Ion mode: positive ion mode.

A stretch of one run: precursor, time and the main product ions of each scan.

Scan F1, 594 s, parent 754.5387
strong (>30%): 750.523 750.841 753.014 754.549
medium (5-30%): 186.129 380.824 394.654 583.368 751.167 751.523

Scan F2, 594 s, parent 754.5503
strong (>30%): 750.508 754.554
medium (5-30%): 117.093 586.446 750.844 751.183 751.514 752.490 752.563 753.005

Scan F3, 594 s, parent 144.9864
strong (>30%): 121.965 144.983
medium (5-30%): 123.964 131.961
weak (<5%): 113.013 132.960 134.962

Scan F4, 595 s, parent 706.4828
strong (>30%): 703.515 704.020 704.517
medium (5-30%): 99.077 115.072 132.989 247.828 273.226 702.982 706.485

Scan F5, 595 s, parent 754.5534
strong (>30%): 754.547
medium (5-30%): 117.091 750.506 750.843 751.178 751.498 752.396 752.523 752.916 752.999

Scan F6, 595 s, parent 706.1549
strong (>30%): 703.513 704.019 704.520
medium (5-30%): 146.108 172.116 204.149 321.199 702.490 703.437 706.148

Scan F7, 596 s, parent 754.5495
strong (>30%): 754.551
medium (5-30%): 115.073 710.962 739.607 750.517 750.828 751.180 752.084 752.552 753.014

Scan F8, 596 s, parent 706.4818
strong (>30%): 703.519 704.019 704.526 706.486
medium (5-30%): 117.089 137.105 351.229 399.326 703.729 704.077

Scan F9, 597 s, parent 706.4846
strong (>30%): 703.522 704.022 704.517 706.488
medium (5-30%): 79.063 248.871 311.291 621.407 679.459 703.217

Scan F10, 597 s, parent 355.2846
strong (>30%): 355.282
medium (5-30%): 190.900 353.186 353.257 353.357
weak (<5%): 165.120 240.152 241.115 248.998 325.086

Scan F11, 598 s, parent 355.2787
strong (>30%): 355.282
medium (5-30%): 90.054 353.132 353.346
weak (<5%): 149.095 181.087 193.000 287.092 310.161 323.188

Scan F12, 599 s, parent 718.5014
strong (>30%): 545.705 718.499
medium (5-30%): 117.094 192.038 453.551 453.956 495.198 641.443 708.313 716.972

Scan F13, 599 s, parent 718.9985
strong (>30%): 157.123 264.176 293.202 477.135 570.917 661.444 663.451 716.017 717.493 718.999

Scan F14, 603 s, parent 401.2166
strong (>30%): 352.680 399.310
medium (5-30%): 115.962 191.150 222.109 262.053 276.072 353.180 353.680 399.190

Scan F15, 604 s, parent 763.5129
strong (>30%): 101.070
medium (5-30%): 118.970 315.875 388.243 505.338 611.376 706.148 706.476 706.808 761.582

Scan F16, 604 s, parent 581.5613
strong (>30%): 282.279 283.283 343.331 581.565
medium (5-30%): 164.966 179.066 325.322 326.305 564.563 579.416

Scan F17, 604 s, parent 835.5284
strong (>30%): 173.078
medium (5-30%): 174.083 685.440 831.900 832.892 833.240 833.602 833.885
weak (<5%): 418.803 831.006

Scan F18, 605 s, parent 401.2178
strong (>30%): 399.308
medium (5-30%): 137.060 246.926 274.073 352.681 353.179 354.172
weak (<5%): 198.166 278.078 378.003

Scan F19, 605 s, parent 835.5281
strong (>30%): 173.078
medium (5-30%): 755.048 831.572 831.908 832.901 833.242 833.559
weak (<5%): 832.225 832.956 833.887

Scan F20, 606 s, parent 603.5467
strong (>30%): 603.549
medium (5-30%): 153.040 153.092 271.118 281.297 285.068 600.371 600.494 601.435 601.933

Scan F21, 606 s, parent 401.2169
strong (>30%): 399.306
medium (5-30%): 148.959 181.078 225.880 277.978 352.678 353.186 353.686 354.685 401.212

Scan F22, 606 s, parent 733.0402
strong (>30%): 733.037
medium (5-30%): 550.381 570.735 612.424 688.452 706.818 730.039 730.139 731.424 731.531

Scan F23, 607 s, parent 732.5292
strong (>30%): 732.535
medium (5-30%): 117.091 429.286 663.433 687.434 688.452 706.818 729.552 730.051 730.486

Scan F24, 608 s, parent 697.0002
strong (>30%): 140.114 219.061 244.161 248.162 300.849 320.876 351.227 397.013 648.761 694.510

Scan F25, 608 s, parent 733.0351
strong (>30%): 733.039
medium (5-30%): 265.119 321.132 322.712 432.804 460.806 729.470 730.553 731.073 731.516

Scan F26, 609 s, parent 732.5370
strong (>30%): 732.543
medium (5-30%): 85.099 140.983 228.815 233.175 460.290 495.327 656.193 705.780 729.832

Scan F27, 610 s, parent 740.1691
strong (>30%): 738.495 740.167
medium (5-30%): 350.263 663.443 674.808 699.505 711.923 737.000 738.316 738.540

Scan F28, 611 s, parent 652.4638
strong (>30%): 650.495 652.460
medium (5-30%): 180.901 214.989 231.079 247.048 308.699 319.882 321.126 649.457

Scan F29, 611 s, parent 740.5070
strong (>30%): 738.752 740.509
medium (5-30%): 193.080 281.144 436.146 579.725 700.197 715.453 737.518 738.493

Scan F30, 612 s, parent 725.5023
strong (>30%): 685.431 686.440 725.503
medium (5-30%): 370.446 667.469 687.454 719.676 723.368 723.509 723.997
